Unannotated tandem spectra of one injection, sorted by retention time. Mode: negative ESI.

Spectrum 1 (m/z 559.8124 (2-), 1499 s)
{m/z 78.018 i 39; m/z 78.032 i 31; m/z 78.036 i 27; m/z 78.044 i 37; m/z 121.904 i 38; m/z 121.920 i 46; m/z 121.941 i 42; m/z 188.939 i 100; m/z 206.950 i 23; m/z 209.832 i 67; m/z 294.905 i 26; m/z 301.529 i 22; m/z 400.867 i 37; m/z 559.815 i 43}

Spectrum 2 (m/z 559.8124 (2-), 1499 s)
{m/z 78.008 i 19; m/z 78.021 i 39; m/z 78.028 i 19; m/z 78.034 i 25; m/z 78.044 i 35; m/z 78.054 i 19; m/z 121.899 i 42; m/z 121.923 i 59; m/z 121.945 i 51; m/z 188.939 i 100; m/z 301.530 i 23; m/z 400.868 i 39; m/z 487.715 i 20; m/z 559.814 i 33}

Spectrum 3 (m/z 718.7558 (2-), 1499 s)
{m/z 78.017 i 38; m/z 78.022 i 20; m/z 78.030 i 49; m/z 78.042 i 48; m/z 121.893 i 21; m/z 121.904 i 34; m/z 121.919 i 57; m/z 121.939 i 38; m/z 128.353 i 20; m/z 188.939 i 100; m/z 206.950 i 25; m/z 487.693 i 29; m/z 718.765 i 20; m/z 1375.125 i 20}

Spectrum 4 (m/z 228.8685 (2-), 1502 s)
{m/z 56.995 i 15; m/z 59.984 i 10; m/z 78.019 i 1; m/z 78.029 i 1; m/z 78.043 i 1; m/z 121.927 i 1; m/z 121.942 i 1; m/z 162.959 i 6; m/z 188.890 i 2; m/z 188.939 i 100; m/z 206.950 i 20}

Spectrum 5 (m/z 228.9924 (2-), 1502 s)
{m/z 56.995 i 15; m/z 59.984 i 10; m/z 78.018 i 2; m/z 78.031 i 2; m/z 78.040 i 2; m/z 121.901 i 2; m/z 121.926 i 2; m/z 121.945 i 2; m/z 162.959 i 6; m/z 188.890 i 2; m/z 188.939 i 100; m/z 206.949 i 21; m/z 210.463 i 3}

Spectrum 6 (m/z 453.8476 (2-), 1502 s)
{m/z 78.020 i 63; m/z 78.030 i 56; m/z 78.044 i 53; m/z 110.335 i 22; m/z 121.906 i 40; m/z 121.926 i 74; m/z 121.941 i 37; m/z 121.952 i 22; m/z 188.939 i 96; m/z 209.631 i 100; m/z 294.903 i 26; m/z 400.867 i 54; m/z 453.848 i 75; m/z 487.677 i 34}

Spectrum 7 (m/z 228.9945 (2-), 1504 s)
{m/z 56.995 i 14; m/z 59.984 i 9; m/z 78.017 i 1; m/z 78.031 i 2; m/z 78.042 i 2; m/z 121.900 i 2; m/z 121.916 i 1; m/z 121.927 i 2; m/z 121.949 i 1; m/z 162.959 i 5; m/z 188.939 i 100; m/z 188.989 i 2; m/z 206.950 i 20}

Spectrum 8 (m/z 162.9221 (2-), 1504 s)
{m/z 56.995 i 87; m/z 59.984 i 5; m/z 60.992 i 5; m/z 78.020 i 3; m/z 78.029 i 4; m/z 78.041 i 4; m/z 121.893 i 3; m/z 121.921 i 6; m/z 121.932 i 4; m/z 121.945 i 4; m/z 122.967 i 100; m/z 140.977 i 22; m/z 166.957 i 18; m/z 184.968 i 5}

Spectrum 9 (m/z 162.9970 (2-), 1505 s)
{m/z 56.995 i 93; m/z 59.984 i 7; m/z 60.992 i 6; m/z 78.017 i 3; m/z 78.028 i 2; m/z 78.042 i 3; m/z 96.987 i 3; m/z 121.916 i 2; m/z 121.944 i 3; m/z 122.941 i 2; m/z 122.967 i 100; m/z 140.977 i 25; m/z 166.957 i 30; m/z 184.968 i 10}

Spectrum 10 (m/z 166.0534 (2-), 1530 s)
{m/z 78.009 i 10; m/z 78.016 i 8; m/z 78.022 i 17; m/z 78.030 i 16; m/z 78.035 i 7; m/z 78.040 i 19; m/z 79.956 i 53; m/z 121.901 i 22; m/z 121.916 i 9; m/z 121.927 i 24; m/z 121.948 i 19; m/z 121.968 i 6; m/z 128.511 i 6; m/z 166.054 i 100}

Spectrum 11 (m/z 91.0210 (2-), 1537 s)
{m/z 59.966 i 12; m/z 74.990 i 73; m/z 75.961 i 6; m/z 78.008 i 3; m/z 78.015 i 2; m/z 78.020 i 8; m/z 78.026 i 2; m/z 78.031 i 6; m/z 78.036 i 8; m/z 78.045 i 5; m/z 78.050 i 3; m/z 91.021 i 7; m/z 93.000 i 100; m/z 95.449 i 2}

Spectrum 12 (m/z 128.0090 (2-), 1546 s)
{m/z 78.008 i 29; m/z 78.021 i 66; m/z 78.029 i 37; m/z 78.034 i 37; m/z 78.045 i 60; m/z 78.054 i 38; m/z 95.456 i 15; m/z 110.108 i 28; m/z 110.117 i 19; m/z 121.900 i 79; m/z 121.923 i 100; m/z 121.945 i 81; m/z 121.966 i 18; m/z 128.010 i 25}

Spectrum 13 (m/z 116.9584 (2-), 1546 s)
{m/z 60.992 i 75; m/z 78.009 i 36; m/z 78.022 i 57; m/z 78.030 i 73; m/z 78.036 i 49; m/z 78.040 i 61; m/z 78.046 i 47; m/z 78.055 i 34; m/z 95.295 i 30; m/z 109.932 i 40; m/z 121.901 i 93; m/z 121.927 i 100; m/z 121.946 i 95; m/z 128.224 i 37}

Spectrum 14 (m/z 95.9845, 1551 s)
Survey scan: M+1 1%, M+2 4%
{m/z 55.067 i 18; m/z 77.968 i 100; m/z 77.983 i 19; m/z 78.005 i 22; m/z 78.009 i 32; m/z 78.016 i 46; m/z 78.022 i 28; m/z 78.029 i 69; m/z 78.034 i 31; m/z 78.039 i 40; m/z 78.044 i 73; m/z 78.054 i 45}

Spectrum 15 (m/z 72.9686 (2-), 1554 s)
{m/z 51.742 i 16; m/z 52.757 i 15; m/z 69.259 i 18; m/z 78.007 i 32; m/z 78.015 i 43; m/z 78.021 i 67; m/z 78.030 i 74; m/z 78.035 i 35; m/z 78.042 i 100; m/z 78.046 i 32; m/z 78.053 i 37; m/z 83.620 i 19; m/z 88.349 i 15; m/z 89.663 i 15}

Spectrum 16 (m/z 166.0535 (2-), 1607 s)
{m/z 78.006 i 5; m/z 78.017 i 12; m/z 78.029 i 13; m/z 78.038 i 5; m/z 78.044 i 12; m/z 78.052 i 8; m/z 79.956 i 54; m/z 121.894 i 9; m/z 121.905 i 6; m/z 121.917 i 11; m/z 121.928 i 10; m/z 121.945 i 15; m/z 121.964 i 4; m/z 166.053 i 100}

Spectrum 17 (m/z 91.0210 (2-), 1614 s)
{m/z 59.966 i 15; m/z 74.990 i 82; m/z 75.961 i 6; m/z 78.009 i 2; m/z 78.020 i 8; m/z 78.029 i 5; m/z 78.037 i 2; m/z 78.043 i 8; m/z 78.047 i 2; m/z 78.049 i 2; m/z 78.054 i 3; m/z 91.021 i 9; m/z 93.000 i 100; m/z 95.464 i 2}

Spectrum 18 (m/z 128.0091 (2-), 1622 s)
{m/z 78.008 i 24; m/z 78.019 i 63; m/z 78.029 i 67; m/z 78.035 i 41; m/z 78.043 i 72; m/z 78.051 i 28; m/z 78.056 i 20; m/z 121.903 i 61; m/z 121.924 i 100; m/z 121.932 i 22; m/z 121.940 i 43; m/z 121.950 i 31; m/z 121.966 i 25; m/z 128.009 i 44}

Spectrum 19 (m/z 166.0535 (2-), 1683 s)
{m/z 78.008 i 7; m/z 78.018 i 10; m/z 78.033 i 5; m/z 78.041 i 14; m/z 78.054 i 8; m/z 79.956 i 49; m/z 110.093 i 5; m/z 121.896 i 6; m/z 121.907 i 9; m/z 121.927 i 15; m/z 121.942 i 9; m/z 121.953 i 6; m/z 121.967 i 6; m/z 166.054 i 100}

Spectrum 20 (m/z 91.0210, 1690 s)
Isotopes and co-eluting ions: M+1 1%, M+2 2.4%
{m/z 59.966 i 18; m/z 66.993 i 2; m/z 74.990 i 100; m/z 75.961 i 8; m/z 78.007 i 3; m/z 78.012 i 3; m/z 78.018 i 3; m/z 78.024 i 9; m/z 78.030 i 5; m/z 78.036 i 7; m/z 78.044 i 12; m/z 78.054 i 3; m/z 91.021 i 11}

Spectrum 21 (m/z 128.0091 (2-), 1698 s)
{m/z 78.007 i 38; m/z 78.017 i 61; m/z 78.027 i 27; m/z 78.032 i 36; m/z 78.040 i 62; m/z 78.045 i 21; m/z 78.053 i 41; m/z 110.104 i 27; m/z 121.893 i 27; m/z 121.904 i 57; m/z 121.922 i 100; m/z 121.948 i 62; m/z 121.963 i 19; m/z 128.009 i 29}

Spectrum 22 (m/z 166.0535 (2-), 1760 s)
{m/z 78.015 i 13; m/z 78.020 i 6; m/z 78.028 i 13; m/z 78.039 i 17; m/z 78.049 i 6; m/z 79.956 i 56; m/z 110.038 i 5; m/z 121.875 i 6; m/z 121.891 i 5; m/z 121.902 i 7; m/z 121.916 i 19; m/z 121.926 i 6; m/z 121.937 i 13; m/z 166.054 i 100}

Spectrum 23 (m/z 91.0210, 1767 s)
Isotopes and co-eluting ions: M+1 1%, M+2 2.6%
{m/z 59.966 i 20; m/z 74.990 i 100; m/z 75.961 i 9; m/z 78.003 i 5; m/z 78.012 i 7; m/z 78.018 i 4; m/z 78.023 i 4; m/z 78.028 i 7; m/z 78.035 i 7; m/z 78.041 i 3; m/z 78.048 i 4; m/z 91.021 i 10}

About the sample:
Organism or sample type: Mus musculus
MS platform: Thermo Q Exactive HF hybrid Orbitrap
Treatment: DRP-104 (sirpiglenastat, DON pro-drug)
Material: cultured cells
Sample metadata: chromatography: HILIC; SeQuant ZIC- pHILIC (150 x 2.1mm, 5um)
Study: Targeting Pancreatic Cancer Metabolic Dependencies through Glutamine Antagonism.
